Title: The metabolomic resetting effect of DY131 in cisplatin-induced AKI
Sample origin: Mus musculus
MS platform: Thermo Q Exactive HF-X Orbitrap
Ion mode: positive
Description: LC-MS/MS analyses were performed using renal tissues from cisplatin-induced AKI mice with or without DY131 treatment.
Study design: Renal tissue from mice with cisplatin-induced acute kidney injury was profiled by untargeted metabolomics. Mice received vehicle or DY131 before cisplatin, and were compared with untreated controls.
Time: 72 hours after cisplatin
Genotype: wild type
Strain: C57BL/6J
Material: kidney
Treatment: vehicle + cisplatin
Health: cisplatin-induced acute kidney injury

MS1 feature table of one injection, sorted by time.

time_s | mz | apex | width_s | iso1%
580 | 225.2 | 6.8e4 | 4 | -
580 | 177.1 | 3.1e4 | 9 | -
581 | 257.1 | 2.4e4 | 58 | -
581 | 221.1 | 2.2e4 | 70 | -
581 | 294.2 | 1.8e4 | 29 | -
582 | 279.0 | 1.1e4 | 21 | -
583 | 209.2 | 9.6e4 | 7 | -
583 | 240.1 | 7.9e3 | 28 | -
584 | 225.2 | 8.2e4 | 5 | -
584 | 236.1 | 6.4e4 | 36 | -
584 | 285.1 | 1.5e4 | 20 | -
584 | 370.1 | 8.0e3 | 5 | -
585 | 244.2 | 1.7e4 | 30 | -
585 | 402.1 | 9.2e3 | 40 | -
585 | 287.1 | 8.2e3 | 30 | -
586 | 195.1 | 2.5e4 | 15 | -
588 | 217.1 | 2.0e4 | 30 | -
588 | 261.1 | 1.5e4 | 17 | -
589 | 74.1 | 5.4e4 | 51 | -
589 | 325.2 | 3.0e4 | 15 | -
589 | 105.1 | 1.9e4 | 44 | -
589 | 282.2 | 1.1e4 | 16 | -
590 | 209.1 | 9.4e4 | 4 | -
590 | 225.2 | 8.2e4 | 12 | -
590 | 310.2 | 7.5e4 | 19 | -
590 | 153.1 | 7.0e4 | 9 | -
590 | 256.3 | 4.7e4 | 15 | -
590 | 195.1 | 3.0e4 | 7 | -
590 | 177.1 | 2.8e4 | 10 | -
590 | 375.1 | 1.6e4 | 69 | -
590 | 279.1 | 1.2e4 | 7 | -
590 | 433.3 | 7.7e3 | 11 | -
591 | 224.1 | 4.3e4 | 27 | -
591 | 187.1 | 3.4e4 | 6 | -
591 | 244.2 | 1.6e4 | 10 | -
591 | 292.2 | 1.4e4 | 21 | -
591 | 537.2 | 8.1e3 | 40 | -
592 | 104.1 | 1.5e5 | 8 | -
592 | 264.2 | 1.1e4 | 19 | -
592 | 297.0 | 8.9e3 | 27 | -
592 | 276.1 | 5.9e3 | 8 | -
593 | 92.1 | 1.3e4 | 11 | -
594 | 281.0 | 5.6e4 | 41 | -
594 | 243.1 | 2.1e4 | 9 | -
594 | 277.1 | 1.4e4 | 22 | -
594 | 203.0 | 8.4e3 | 13 | -
595 | 106.1 | 8.7e4 | 50 | -
596 | 212.2 | 7.2e4 | 66 | -
596 | 351.2 | 2.7e4 | 39 | -
596 | 233.9 | 2.6e4 | 20 | -
596 | 344.2 | 2.4e4 | 77 | -
596 | 103.1 | 1.4e4 | 22 | -
596 | 72.1 | 1.2e4 | 9 | -
596 | 230.2 | 9.8e3 | 29 | -
597 | 288.3 | 2.7e5 | 73 | 18
597 | 328.2 | 8.1e4 | 73 | 21
597 | 153.1 | 7.4e4 | 31 | -
597 | 242.2 | 2.7e4 | 34 | -
597 | 281.1 | 1.5e4 | 51 | -
597 | 420.3 | 1.1e4 | 34 | -
597 | 216.1 | 1.0e4 | 30 | -
597 | 282.2 | 9.7e3 | 8 | -
597 | 307.2 | 8.8e3 | 18 | -
597 | 287.1 | 8.7e3 | 17 | -
597 | 298.9 | 8.4e3 | 12 | -
598 | 237.2 | 1.1e5 | 13 | -
598 | 177.1 | 3.9e4 | 8 | -
598 | 187.1 | 3.6e4 | 6 | -
598 | 235.9 | 2.5e4 | 19 | -
598 | 241.2 | 1.1e4 | 38 | -
599 | 194.2 | 1.9e5 | 73 | -
599 | 96.0 | 1.3e5 | 103 | -
599 | 142.9 | 5.7e4 | 77 | -
599 | 238.2 | 4.2e4 | 77 | -
599 | 243.1 | 1.8e4 | 5 | -
599 | 213.2 | 1.7e4 | 70 | -
599 | 346.1 | 1.7e4 | 68 | -
599 | 250.2 | 1.5e4 | 31 | -
599 | 235.2 | 1.1e4 | 6 | -
599 | 303.1 | 8.0e3 | 35 | -
599 | 276.2 | 7.7e3 | 11 | -
600 | 220.9 | 2.8e4 | 57 | -
600 | 233.2 | 8.5e3 | 8 | -
600 | 75.1 | 7.2e3 | 12 | -
600 | 256.3 | 1.4e5 | 7 | -
600 | 179.1 | 2.0e4 | 31 | -
600 | 251.2 | 1.8e4 | 12 | -
600 | 304.1 | 6.1e3 | 12 | -
601 | 252.2 | 5.0e4 | 66 | 26
602 | 386.1 | 2.8e4 | 60 | -
603 | 324.1 | 9.3e3 | 55 | -
604 | 663.4 | 1.4e4 | 7 | -
604 | 302.1 | 1.1e4 | 64 | -
604 | 235.2 | 7.9e3 | 17 | -
604 | 610.2 | 7.6e3 | 13 | -
605 | 97.1 | 2.0e5 | 112 | -
605 | 209.2 | 9.0e4 | 26 | -
605 | 191.2 | 4.8e4 | 25 | -
605 | 366.9 | 6.0e3 | 11 | -
606 | 256.3 | 2.7e5 | 6 | 17
606 | 325.2 | 2.2e4 | 22 | -
606 | 82.1 | 6.7e3 | 10 | -
606 | 218.1 | 4.7e3 | 16 | -
607 | 199.2 | 3.5e4 | 52 | -
607 | 134.1 | 2.3e4 | 24 | -
607 | 72.1 | 1.2e4 | 31 | -
607 | 262.2 | 6.1e3 | 11 | -
608 | 104.1 | 1.0e5 | 4 | -
608 | 103.1 | 1.2e4 | 31 | -
609 | 181.0 | 1.3e5 | 18 | -
609 | 177.1 | 5.9e4 | 24 | -
609 | 250.2 | 1.7e4 | 11 | -
610 | 309.2 | 9.3e3 | 14 | -
611 | 334.1 | 7.5e3 | 23 | -
611 | 611.2 | 5.8e3 | 8 | -
611 | 76.1 | 4.1e3 | 16 | -
612 | 225.2 | 5.2e4 | 28 | -
612 | 310.2 | 4.2e4 | 5 | -
612 | 315.1 | 1.5e4 | 50 | -
612 | 329.2 | 9.1e3 | 12 | -
613 | 104.1 | 1.1e5 | 6 | -
613 | 359.1 | 6.7e4 | 82 | -
613 | 179.1 | 1.6e4 | 46 | -
613 | 173.1 | 1.5e4 | 14 | -
613 | 81.0 | 8.7e3 | 48 | -
613 | 387.1 | 6.2e3 | 10 | -
613 | 203.0 | 5.2e3 | 10 | -
615 | 292.1 | 1.3e4 | 29 | -
615 | 282.2 | 6.3e3 | 13 | -
615 | 219.2 | 5.8e3 | 4 | -
618 | 197.2 | 1.6e4 | 20 | -
618 | 196.2 | 1.1e4 | 43 | -
618 | 287.1 | 7.1e3 | 7 | -
618 | 220.1 | 6.4e3 | 31 | -
618 | 332.1 | 5.6e3 | 18 | -
620 | 310.2 | 4.1e4 | 9 | -
620 | 265.1 | 2.8e4 | 42 | -
620 | 323.2 | 1.0e4 | 11 | -
620 | 322.2 | 5.7e3 | 27 | -
620 | 307.2 | 5.6e3 | 7 | -
620 | 270.2 | 5.0e3 | 10 | -
620 | 240.2 | 4.8e3 | 12 | -
620 | 297.2 | 4.8e3 | 10 | -
621 | 211.2 | 1.6e4 | 7 | -
621 | 196.1 | 9.7e3 | 69 | -
621 | 269.1 | 7.3e3 | 20 | -
621 | 304.9 | 3.7e3 | 8 | -
622 | 402.1 | 7.5e3 | 28 | -
622 | 433.3 | 5.6e3 | 13 | -
622 | 218.1 | 4.7e3 | 8 | -
624 | 201.1 | 5.8e3 | 20 | -
625 | 346.9 | 9.2e3 | 34 | -
625 | 183.1 | 8.2e3 | 15 | -
626 | 199.2 | 3.2e4 | 21 | -
626 | 235.2 | 6.1e3 | 39 | -
626 | 336.2 | 5.5e3 | 8 | -
627 | 244.9 | 7.6e3 | 25 | -
629 | 173.1 | 1.4e4 | 6 | -
629 | 161.1 | 1.0e4 | 50 | -
630 | 137.0 | 4.3e4 | 7 | -
630 | 287.1 | 6.5e3 | 9 | -
630 | 215.2 | 5.5e3 | 10 | -
630 | 387.1 | 4.6e3 | 10 | -
630 | 303.1 | 3.3e3 | 13 | -
631 | 265.1 | 2.8e4 | 17 | -
631 | 304.1 | 6.9e3 | 17 | -
631 | 219.1 | 4.6e3 | 11 | -
632 | 806.6 | 1.3e5 | 5 | 51
632 | 782.6 | 9.8e4 | 5 | -
632 | 496.3 | 7.2e4 | 6 | -
632 | 784.6 | 4.9e4 | 5 | -
632 | 524.4 | 4.9e4 | 13 | -
632 | 211.1 | 1.2e4 | 7 | -
633 | 197.2 | 1.1e4 | 14 | -
633 | 433.3 | 4.9e3 | 20 | -
634 | 173.1 | 1.8e4 | 4 | -
634 | 198.1 | 7.6e3 | 4 | -
635 | 75.1 | 4.9e3 | 8 | -
636 | 323.2 | 6.3e3 | 22 | -
637 | 806.6 | 1.4e5 | 6 | 51
637 | 792.6 | 1.2e5 | 11 | 44
637 | 758.6 | 1.1e5 | 7 | 41
637 | 782.6 | 1.0e5 | 7 | 49
637 | 760.6 | 4.3e4 | 7 | 34
637 | 137.0 | 3.9e4 | 4 | -
637 | 187.1 | 3.9e4 | 40 | -
637 | 786.6 | 3.6e4 | 6 | -
637 | 199.2 | 3.3e4 | 12 | -
637 | 810.6 | 2.9e4 | 11 | 44
637 | 734.6 | 1.8e4 | 13 | -
637 | 173.1 | 1.7e4 | 10 | -
637 | 157.1 | 1.1e4 | 7 | -
637 | 198.1 | 1.0e4 | 6 | -
637 | 703.6 | 8.8e3 | 6 | -
637 | 497.3 | 7.3e3 | 8 | -
637 | 901.8 | 6.0e3 | 16 | -
637 | 272.1 | 4.6e3 | 8 | -
638 | 279.2 | 7.7e3 | 32 | -
639 | 784.6 | 4.9e4 | 7 | -
639 | 818.6 | 2.7e4 | 6 | 54
639 | 834.6 | 1.6e4 | 8 | -
639 | 768.6 | 1.5e4 | 10 | -
639 | 832.6 | 1.5e4 | 8 | -
639 | 830.6 | 1.4e4 | 8 | -
639 | 346.1 | 1.3e4 | 27 | -
639 | 269.1 | 8.4e3 | 20 | -
639 | 363.0 | 5.4e3 | 27 | -
639 | 336.2 | 4.4e3 | 21 | -
640 | 153.1 | 5.4e4 | 15 | -
640 | 187.1 | 4.1e4 | 5 | -
640 | 876.8 | 1.2e4 | 20 | -
640 | 211.2 | 1.1e4 | 9 | -
640 | 435.2 | 5.7e3 | 20 | -
641 | 140.1 | 8.7e4 | 32 | -
641 | 137.0 | 4.7e4 | 7 | -
641 | 247.1 | 1.7e4 | 38 | -
641 | 923.7 | 6.6e3 | 20 | -
641 | 253.2 | 6.5e3 | 11 | -
641 | 248.1 | 5.9e3 | 13 | -
641 | 385.3 | 4.7e3 | 8 | -
642 | 902.8 | 2.6e4 | 20 | -
642 | 161.1 | 1.1e4 | 11 | -
642 | 900.8 | 1.0e4 | 22 | -
642 | 907.8 | 8.1e3 | 22 | -
642 | 311.2 | 7.9e3 | 8 | -
642 | 229.1 | 6.0e3 | 18 | -
642 | 296.2 | 3.3e3 | 10 | -
644 | 212.2 | 7.4e4 | 18 | -
644 | 256.3 | 5.3e4 | 4 | -
644 | 251.2 | 6.1e3 | 43 | -
645 | 903.8 | 1.9e4 | 19 | -
646 | 199.2 | 3.5e4 | 5 | -
647 | 224.2 | 1.1e4 | 9 | -
647 | 198.1 | 7.0e3 | 9 | -
647 | 392.2 | 4.3e3 | 7 | -
648 | 201.1 | 6.8e3 | 9 | -
649 | 208.2 | 1.7e5 | 4 | -
649 | 104.1 | 1.6e5 | 37 | -
649 | 140.1 | 9.4e4 | 7 | -
649 | 97.1 | 8.2e4 | 10 | -
650 | 124.0 | 3.7e4 | 28 | -
650 | 265.1 | 2.5e4 | 14 | -
650 | 196.2 | 9.3e3 | 21 | -
650 | 220.1 | 5.0e3 | 7 | -
652 | 433.3 | 5.1e3 | 15 | -
652 | 75.1 | 3.8e3 | 8 | -
653 | 198.1 | 9.2e3 | 18 | -
653 | 145.1 | 6.0e3 | 13 | -
653 | 291.1 | 4.8e3 | 11 | -
654 | 113.1 | 3.4e4 | 7 | -
654 | 247.1 | 2.0e4 | 6 | -
654 | 363.0 | 5.7e3 | 12 | -
655 | 251.0 | 1.2e4 | 70 | -
656 | 224.2 | 1.3e4 | 4 | -
656 | 179.1 | 1.2e4 | 8 | -
657 | 310.2 | 4.2e4 | 37 | -
657 | 167.1 | 3.8e4 | 9 | -
657 | 179.0 | 1.5e4 | 8 | -
657 | 105.1 | 1.1e4 | 11 | -
657 | 686.2 | 6.1e3 | 29 | -
658 | 269.1 | 7.6e3 | 13 | -
659 | 97.1 | 1.0e5 | 9 | -
659 | 346.1 | 2.2e4 | 9 | -
659 | 247.1 | 2.1e4 | 4 | -
659 | 160.9 | 1.9e4 | 15 | -
659 | 296.2 | 4.5e3 | 9 | -
660 | 153.1 | 6.8e4 | 9 | -
660 | 95.1 | 4.9e4 | 19 | -
660 | 265.1 | 1.9e4 | 11 | -
660 | 241.1 | 8.4e3 | 26 | -
660 | 291.1 | 7.8e3 | 15 | -
660 | 201.1 | 6.6e3 | 8 | -
661 | 166.1 | 2.3e4 | 17 | -
661 | 224.2 | 1.8e4 | 6 | -
661 | 320.1 | 5.8e3 | 11 | -
661 | 78.9 | 5.2e3 | 9 | -
662 | 208.2 | 2.0e5 | 8 | -
662 | 170.1 | 3.7e4 | 35 | -
662 | 85.0 | 2.1e4 | 7 | -
662 | 163.1 | 1.8e4 | 12 | -
662 | 347.1 | 6.9e3 | 6 | -
662 | 351.2 | 5.9e3 | 17 | -
663 | 104.1 | 2.1e5 | 11 | -
663 | 247.1 | 2.0e4 | 4 | -
663 | 192.1 | 7.2e3 | 14 | -
664 | 108.0 | 4.8e4 | 41 | -
664 | 177.1 | 2.1e4 | 19 | -
664 | 496.3 | 1.3e4 | 38 | -
664 | 241.0 | 1.3e4 | 21 | -
664 | 304.1 | 6.9e3 | 8 | -
664 | 298.1 | 5.5e3 | 45 | -
665 | 182.1 | 3.8e4 | 21 | -
665 | 236.1 | 2.7e4 | 33 | -
665 | 203.0 | 7.7e3 | 32 | -
666 | 208.2 | 2.1e5 | 4 | -
666 | 258.1 | 5.4e4 | 26 | -
666 | 224.2 | 2.5e4 | 10 | -
666 | 198.2 | 1.2e4 | 32 | -
666 | 381.2 | 8.1e3 | 38 | -
666 | 294.2 | 7.9e3 | 20 | -
666 | 812.5 | 6.9e3 | 15 | -
666 | 293.9 | 5.6e3 | 6 | -
667 | 194.2 | 1.2e5 | 25 | -
667 | 85.1 | 2.9e4 | 6 | -
667 | 612.2 | 7.5e3 | 14 | -
667 | 248.1 | 7.4e3 | 17 | -
667 | 766.5 | 6.0e3 | 23 | -
668 | 187.1 | 5.5e4 | 36 | -
668 | 179.0 | 2.4e4 | 15 | -
668 | 792.6 | 1.6e4 | 41 | 48
668 | 241.1 | 1.2e4 | 24 | -
668 | 257.3 | 9.7e3 | 8 | -
668 | 338.1 | 9.6e3 | 54 | -
668 | 524.4 | 8.5e3 | 26 | -
669 | 167.2 | 7.6e4 | 18 | -
669 | 213.2 | 1.8e4 | 11 | -
669 | 806.6 | 1.8e4 | 37 | -
669 | 703.6 | 6.9e3 | 14 | -
670 | 214.1 | 9.5e3 | 53 | -
670 | 309.2 | 5.9e3 | 13 | -
671 | 758.6 | 2.8e4 | 22 | 45
671 | 150.1 | 1.4e4 | 46 | -
671 | 161.1 | 1.2e4 | 40 | -
671 | 211.2 | 1.1e4 | 31 | -
671 | 220.1 | 6.0e3 | 15 | -
672 | 137.0 | 1.6e5 | 19 | -
672 | 113.1 | 4.7e4 | 26 | -
672 | 135.1 | 1.6e4 | 52 | -
672 | 352.3 | 7.5e3 | 17 | -
672 | 304.1 | 7.5e3 | 23 | -
673 | 208.2 | 2.1e5 | 22 | -
673 | 85.1 | 2.4e4 | 8 | -
673 | 197.1 | 1.2e4 | 34 | -
673 | 251.2 | 5.7e3 | 15 | -
673 | 268.1 | 2.5e4 | 64 | -
673 | 734.6 | 9.2e3 | 38 | -
675 | 224.2 | 2.5e4 | 14 | -
675 | 768.5 | 1.1e4 | 49 | -
676 | 124.1 | 7.3e4 | 28 | -
676 | 182.1 | 3.1e4 | 4 | -
676 | 179.0 | 2.3e4 | 19 | -
676 | 200.1 | 1.4e4 | 12 | -
676 | 197.1 | 1.1e4 | 29 | -
677 | 169.1 | 2.0e5 | 7 | -
677 | 784.6 | 1.0e4 | 47 | -
677 | 685.2 | 9.5e3 | 31 | -
677 | 324.1 | 8.1e3 | 8 | -
677 | 292.2 | 6.9e3 | 24 | -
677 | 279.1 | 6.8e3 | 10 | -
677 | 323.2 | 5.6e3 | 13 | -
678 | 137.0 | 1.7e5 | 7 | -
678 | 95.1 | 4.5e4 | 6 | -
678 | 223.1 | 8.3e3 | 13 | -
678 | 192.1 | 7.8e3 | 21 | -
678 | 686.2 | 7.8e3 | 20 | -
678 | 75.1 | 7.2e3 | 6 | -
679 | 162.1 | 5.9e4 | 69 | -
679 | 289.3 | 3.9e4 | 48 | -
681 | 213.2 | 1.9e4 | 9 | -
681 | 257.3 | 1.1e4 | 15 | -
681 | 230.1 | 6.2e3 | 13 | -
682 | 80.0 | 3.8e4 | 76 | -
682 | 284.1 | 6.3e3 | 10 | -
684 | 793.6 | 1.0e4 | 25 | -
684 | 365.1 | 6.8e3 | 15 | -
685 | 226.2 | 1.1e5 | 5 | -
685 | 758.6 | 2.0e4 | 17 | -
685 | 786.6 | 1.6e4 | 8 | -
685 | 296.2 | 6.4e3 | 17 | -
686 | 95.1 | 4.7e4 | 9 | -
686 | 85.1 | 3.4e4 | 26 | -
687 | 137.0 | 1.7e5 | 19 | -
687 | 124.1 | 7.6e4 | 8 | -
687 | 251.2 | 9.8e3 | 6 | -
687 | 196.1 | 8.5e3 | 17 | -
687 | 439.2 | 6.8e3 | 14 | -
688 | 187.1 | 5.1e4 | 5 | -
688 | 253.1 | 2.3e4 | 57 | -
688 | 148.0 | 1.5e4 | 17 | -
688 | 200.1 | 1.2e4 | 5 | -
688 | 197.1 | 1.1e4 | 17 | -
688 | 295.1 | 8.0e3 | 12 | -
689 | 211.2 | 8.4e3 | 5 | -
689 | 278.1 | 5.7e3 | 11 | -
689 | 279.2 | 5.1e3 | 9 | -
689 | 298.2 | 4.8e3 | 13 | -
690 | 226.2 | 1.0e5 | 4 | -
690 | 81.0 | 1.1e4 | 34 | -
690 | 327.2 | 5.9e3 | 8 | -
692 | 169.1 | 2.1e5 | 21 | -
692 | 194.2 | 1.2e5 | 39 | -
692 | 113.1 | 4.9e4 | 13 | -
692 | 213.2 | 2.1e4 | 24 | -
692 | 368.2 | 1.1e4 | 37 | -
692 | 783.6 | 7.5e3 | 7 | -
693 | 208.2 | 1.9e5 | 5 | -
693 | 288.3 | 1.9e5 | 15 | -
693 | 179.1 | 2.3e4 | 12 | -
693 | 354.3 | 6.6e3 | 7 | -
693 | 187.1 | 5.3e4 | 7 | -
